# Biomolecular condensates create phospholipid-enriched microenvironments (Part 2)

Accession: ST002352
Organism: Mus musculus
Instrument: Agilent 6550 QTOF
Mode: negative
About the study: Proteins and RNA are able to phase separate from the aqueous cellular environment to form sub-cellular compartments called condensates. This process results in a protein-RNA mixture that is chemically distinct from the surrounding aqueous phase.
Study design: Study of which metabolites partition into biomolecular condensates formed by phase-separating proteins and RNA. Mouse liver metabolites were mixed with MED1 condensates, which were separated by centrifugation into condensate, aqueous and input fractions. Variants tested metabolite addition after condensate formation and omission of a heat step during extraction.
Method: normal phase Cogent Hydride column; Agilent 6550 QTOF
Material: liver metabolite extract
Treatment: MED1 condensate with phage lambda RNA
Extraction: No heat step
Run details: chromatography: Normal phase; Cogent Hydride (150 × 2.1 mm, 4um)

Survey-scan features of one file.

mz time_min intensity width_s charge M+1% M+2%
563.018 0.77 1.8e4 8 - - -
227.165 0.77 1.8e4 5 - - -
509.008 0.77 1.8e4 9 - - -
651.025 0.77 1.7e4 5 - - -
465.012 0.77 1.7e4 8 - - -
463.010 0.77 1.7e4 7 - - -
561.017 0.77 1.7e4 6 - - -
489.016 0.77 1.7e4 7 - - -
637.020 0.77 1.7e4 6 - - -
631.021 0.77 1.7e4 6 - - -
591.607 0.77 1.7e4 7 - - -
613.020 0.77 1.7e4 6 - - -
543.018 0.77 1.6e4 8 - - -
368.008 0.77 1.6e4 7 - - -
297.002 0.77 1.6e4 6 - - -
595.020 0.77 1.6e4 8 - - -
583.019 0.77 1.6e4 5 - - -
619.020 0.77 1.6e4 8 - - -
699.019 0.77 1.6e4 6 - - -
550.769 0.77 1.6e4 4 - - -
591.018 0.77 1.6e4 6 - - -
452.011 0.77 1.6e4 7 - - -
553.016 0.77 1.6e4 7 - - -
370.010 0.77 1.5e4 6 - - -
314.014 0.77 1.5e4 6 - - -
593.019 0.77 1.5e4 4 - - -
609.020 0.77 1.5e4 6 - - -
464.016 0.77 1.4e4 6 - - -
396.865 0.79 4.4e4 10 - - -
218.079 0.79 4.3e4 12 - - -
351.048 0.79 3.9e4 12 - - -
408.997 0.79 3.8e4 20 - - -
187.072 0.79 3.6e4 12 - - -
490.802 0.79 3.4e4 9 - - -
92.996 0.79 3.4e4 16 - - -
257.925 0.79 3.1e4 11 - - -
474.842 0.79 3.0e4 8 - - -
268.996 0.79 2.8e4 6 - - -
423.008 0.79 2.8e4 12 - - -
247.094 0.79 2.8e4 11 - - -
463.187 0.79 2.7e4 11 - - -
459.001 0.79 2.6e4 11 - - -
385.004 0.79 2.5e4 10 - - -
517.014 0.79 2.3e4 9 - - -
513.015 0.79 2.1e4 8 - - -
401.009 0.79 2.0e4 8 - - -
453.006 0.79 2.0e4 9 - - -
415.008 0.79 2.0e4 7 - - -
387.007 0.79 2.0e4 9 - - -
485.009 0.79 1.9e4 8 - - -
547.016 0.79 1.9e4 7 - - -
323.004 0.79 1.9e4 9 - - -
469.009 0.79 1.9e4 9 - - -
365.008 0.79 1.9e4 7 - - -
434.013 0.79 1.9e4 9 - - -
379.007 0.79 1.8e4 8 - - -
451.010 0.79 1.8e4 9 - - -
421.008 0.79 1.8e4 6 - - -
461.013 0.79 1.8e4 8 - - -
507.015 0.79 1.8e4 7 - - -
320.006 0.79 1.8e4 8 - - -
343.053 0.79 1.8e4 7 - - -
501.016 0.79 1.8e4 7 - - -
390.018 0.79 1.7e4 7 - - -
577.021 0.79 1.7e4 6 - - -
545.017 0.79 1.7e4 6 - - -
529.015 0.79 1.7e4 8 - - -
402.010 0.79 1.7e4 7 - - -
414.876 0.79 1.7e4 6 - - -
416.017 0.79 1.6e4 7 - - -
425.013 0.79 1.6e4 4 - - -
627.023 0.79 1.6e4 7 - - -
575.019 0.79 1.6e4 6 - - -
597.018 0.79 1.6e4 6 - - -
617.021 0.79 1.6e4 4 - - -
599.018 0.79 1.5e4 7 - - -
424.012 0.79 1.5e4 6 - - -
484.015 0.79 1.5e4 5 - - -
275.046 0.79 1.5e4 6 - - -
236.106 0.81 2.4e4 8 - - -
342.945 0.84 4.6e4 7 - - -
513.165 0.86 3.9e4 5 - - -
377.069 0.86 3.1e4 7 - - -
347.187 0.89 2.8e4 6 - - -
665.391 0.91 4.5e4 7 - - -
152.988 0.91 2.4e4 13 - - -
236.097 0.91 2.4e4 12 - - -
609.329 0.92 2.7e4 6 - - -
412.117 0.94 2.7e4 9 - - -
307.158 0.94 2.2e4 7 - - -
728.032 0.94 1.5e4 16 - - -
427.179 0.95 3.6e4 7 - - -
124.988 0.95 2.6e4 10 - - -
723.022 0.95 1.3e4 47 - - -
212.981 0.97 4.3e4 26 - - -
197.049 0.97 2.2e4 14 - - -
146.988 0.97 2.0e4 46 - - -
163.914 0.97 1.8e4 5 - - -
663.021 0.97 1.8e4 46 - - -
452.998 0.97 1.7e4 5 - - -
